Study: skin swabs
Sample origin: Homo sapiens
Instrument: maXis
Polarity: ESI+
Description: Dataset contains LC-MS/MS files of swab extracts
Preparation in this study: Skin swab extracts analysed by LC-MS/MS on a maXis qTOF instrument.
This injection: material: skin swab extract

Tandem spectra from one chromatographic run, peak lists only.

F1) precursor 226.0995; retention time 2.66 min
180.0157: 100.0 / 113.0209: 78.9

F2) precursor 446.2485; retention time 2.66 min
446.2539: 100.0 / 429.2433: 64.7 / 430.2361: 43.8 / 271.1726: 42.9 / 223.0679: 37.1 / 188.1304: 30.3 / 244.0907: 29.4 / 160.0768: 28.8 / 413.9889: 27.6 / 371.2271: 26.2

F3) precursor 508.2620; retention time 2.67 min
505.3433: 100.0 / 506.3448: 37.6 / 460.2859: 25.0 / 317.1418: 14.6 / 323.1679: 14.6 / 339.1946: 13.1 / 173.1229: 12.8 / 179.1184: 12.5 / 284.1755: 12.4 / 506.2335: 12.0

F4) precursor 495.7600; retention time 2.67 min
248.0881: 100.0 / 177.1144: 88.0 / 250.9501: 85.4 / 304.1772: 81.0 / 292.1301: 71.5 / 86.0963: 66.5 / 225.1211: 66.5 / 133.0638: 60.7 / 326.1485: 59.5 / 410.2208: 58.8

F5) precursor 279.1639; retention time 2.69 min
120.0795: 100.0 / 121.0819: 38.2 / 83.0826: 24.9 / 233.1689: 23.1 / 277.2198: 22.6 / 166.0826: 21.0 / 227.1882: 21.0 / 261.1365: 19.7 / 175.1066: 19.2 / 260.1367: 18.2

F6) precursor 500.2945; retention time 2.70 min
262.1641: 100.0 / 306.1873: 56.6 / 459.2756: 53.5 / 497.2414: 39.0 / 350.2103: 38.6 / 218.1433: 32.2 / 186.1229: 15.2 / 129.1010: 14.8 / 482.2991: 14.8 / 497.9473: 14.1

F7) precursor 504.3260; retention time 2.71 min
459.2805: 100.0 / 133.0849: 23.0 / 460.2812: 22.6 / 177.1112: 17.9 / 89.0592: 8.5 / 221.1402: 4.3 / 265.1712: 4.2 / 415.2510: 4.1 / 353.2163: 3.0 / 461.2820: 2.8

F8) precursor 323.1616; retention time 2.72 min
217.1054: 100.0 / 173.0809: 33.9 / 155.0714: 25.9 / 111.0435: 18.9 / 218.1063: 13.9 / 152.0577: 9.6 / 261.1355: 9.1 / 89.0584: 8.6 / 112.0434: 8.1 / 118.0841: 8.1

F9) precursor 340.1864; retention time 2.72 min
217.1049: 100.0 / 323.1715: 41.7 / 155.0724: 23.7 / 173.0791: 14.1 / 338.2632: 13.9 / 323.2000: 11.6 / 324.1811: 11.4 / 257.2667: 9.8 / 111.0447: 8.5 / 307.2091: 8.3

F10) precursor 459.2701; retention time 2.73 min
133.0862: 100.0 / 177.1111: 44.3 / 89.0584: 29.7 / 415.2568: 15.6 / 371.2245: 10.7 / 265.1649: 10.3 / 228.1186: 10.0 / 134.0883: 7.9 / 327.2007: 6.6 / 177.1665: 5.8

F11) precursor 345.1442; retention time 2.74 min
213.1567: 100.0 / 227.1711: 98.7 / 131.0806: 73.7 / 343.1657: 66.7 / 237.0312: 57.0 / 89.0593: 55.1 / 166.1554: 55.1 / 185.1610: 53.8 / 151.8387: 52.5 / 214.1661: 48.7

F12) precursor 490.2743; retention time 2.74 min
473.2610: 100.0 / 474.2642: 24.8 / 177.1098: 20.8 / 103.0395: 17.5 / 133.0857: 15.7 / 104.0451: 7.1 / 457.4160: 6.8 / 455.2480: 6.7 / 221.1381: 6.3 / 397.2429: 5.9

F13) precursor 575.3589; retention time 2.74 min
531.3206: 100.0 / 530.3195: 70.7 / 380.2296: 61.9 / 292.1798: 60.6 / 336.2047: 56.3 / 204.1268: 46.0 / 502.3209: 42.6 / 444.7554: 31.5 / 505.9679: 31.0 / 468.2769: 30.7

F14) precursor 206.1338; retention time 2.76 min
188.1246: 100.0 / 170.1151: 54.0 / 188.0698: 34.9 / 166.1187: 33.9 / 181.9655: 31.8

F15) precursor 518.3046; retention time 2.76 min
503.3056: 100.0 / 133.0863: 30.1 / 504.3125: 16.1 / 177.1111: 8.9 / 221.1338: 7.8 / 239.1474: 7.0 / 473.2834: 6.7 / 398.1891: 6.2 / 473.2588: 5.6 / 86.0952: 4.8

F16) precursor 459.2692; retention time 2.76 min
362.1900: 100.0 / 256.1193: 79.1 / 228.1253: 68.7 / 177.1079: 57.8 / 371.2268: 48.7 / 89.0607: 43.5 / 175.0788: 42.2 / 139.0524: 40.9 / 173.0594: 40.9 / 363.1848: 40.4

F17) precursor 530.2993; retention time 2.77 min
527.2999: 100.0 / 528.2883: 44.2 / 527.6838: 25.3 / 133.0754: 20.6 / 519.0913: 20.2 / 417.2396: 19.3 / 496.1734: 19.1 / 197.1658: 17.5 / 477.2557: 17.5 / 525.0520: 17.1

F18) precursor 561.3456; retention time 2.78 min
544.3335: 100.0 / 438.2666: 40.9 / 306.1913: 40.7 / 394.2407: 36.9 / 218.1373: 33.6 / 545.3334: 26.1 / 350.2135: 26.1 / 262.1655: 22.4 / 503.3067: 16.5 / 307.1948: 15.3

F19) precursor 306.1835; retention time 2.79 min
306.1857: 100.0 / 158.1142: 60.6 / 113.0607: 38.3 / 178.1255: 37.3 / 188.1297: 26.7 / 284.0793: 25.3 / 109.0981: 24.7 / 233.0650: 23.7 / 121.0599: 22.3 / 121.0991: 22.3

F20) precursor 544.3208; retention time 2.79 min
541.2651: 100.0 / 262.1685: 52.9 / 542.2657: 42.7 / 350.2200: 36.6 / 306.1948: 33.2 / 394.2451: 32.2 / 503.3111: 26.4 / 218.1404: 21.5 / 541.3533: 16.7 / 307.1940: 15.3

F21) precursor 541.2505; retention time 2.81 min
539.2706: 100.0 / 481.2698: 13.6 / 350.2158: 10.7 / 498.4921: 9.3 / 173.0914: 7.6 / 229.9182: 7.1 / 341.1553: 6.9 / 515.1143: 6.4 / 314.1639: 6.2 / 299.1722: 6.0

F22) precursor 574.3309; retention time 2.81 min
292.1789: 100.0 / 380.2295: 93.0 / 336.1992: 90.6 / 248.1494: 55.3 / 204.1218: 40.0 / 337.2056: 39.8 / 424.2505: 29.8 / 530.3163: 28.2 / 546.3516: 27.9 / 547.3464: 26.1

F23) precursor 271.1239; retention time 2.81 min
226.0333: 100.0 / 161.0629: 75.8 / 249.1142: 59.1 / 246.9715: 57.6 / 242.9450: 49.2 / 196.1024: 47.0 / 247.2212: 44.7 / 233.0691: 39.4 / 242.0795: 36.4 / 269.1691: 16.7

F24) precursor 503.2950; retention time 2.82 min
133.0851: 100.0 / 177.1106: 49.2 / 221.1432: 20.1 / 89.0590: 19.2 / 459.2790: 14.7 / 265.1633: 13.3 / 309.2039: 12.6 / 371.2473: 9.7 / 133.1285: 7.1 / 421.1552: 7.0

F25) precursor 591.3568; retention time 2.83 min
574.3393: 100.0 / 336.1975: 64.0 / 525.2874: 35.3 / 380.2271: 33.0 / 575.3315: 31.0 / 204.1194: 27.8 / 160.0947: 25.4 / 292.1751: 24.9 / 381.2408: 23.1 / 543.5076: 23.1

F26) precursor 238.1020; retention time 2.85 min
192.1018: 100.0 / 120.0800: 48.7 / 166.0865: 11.2 / 193.1047: 8.9 / 220.1020: 6.6 / 121.0837: 3.9

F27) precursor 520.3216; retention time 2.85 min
503.3117: 100.0 / 177.1089: 38.0 / 89.0584: 34.8 / 504.3132: 34.0 / 517.2842: 30.9 / 131.0702: 25.9 / 496.2908: 20.9 / 235.1433: 20.5 / 314.1993: 18.9 / 133.0847: 17.7

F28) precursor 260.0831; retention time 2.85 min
225.1114: 100.0 / 206.1459: 51.9 / 176.0290: 46.9 / 95.0858: 45.7 / 117.0675: 43.8 / 195.0482: 43.8 / 200.1969: 43.8 / 137.0956: 41.4 / 242.9449: 40.1 / 243.1223: 35.2

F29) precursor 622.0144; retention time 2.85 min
619.4160: 100.0 / 540.0087: 70.6 / 292.1730: 59.5 / 610.5187: 43.0 / 331.9534: 42.3 / 494.0067: 40.4 / 139.0875: 38.6 / 248.1996: 38.6 / 601.2733: 38.6 / 362.1893: 38.2

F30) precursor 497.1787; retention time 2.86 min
260.0896: 100.0 / 495.2732: 66.3 / 384.2148: 44.0 / 393.2145: 42.1 / 403.2487: 39.3 / 465.2353: 36.9 / 166.0865: 35.7 / 261.1660: 35.3 / 254.1426: 34.5 / 355.2793: 34.5
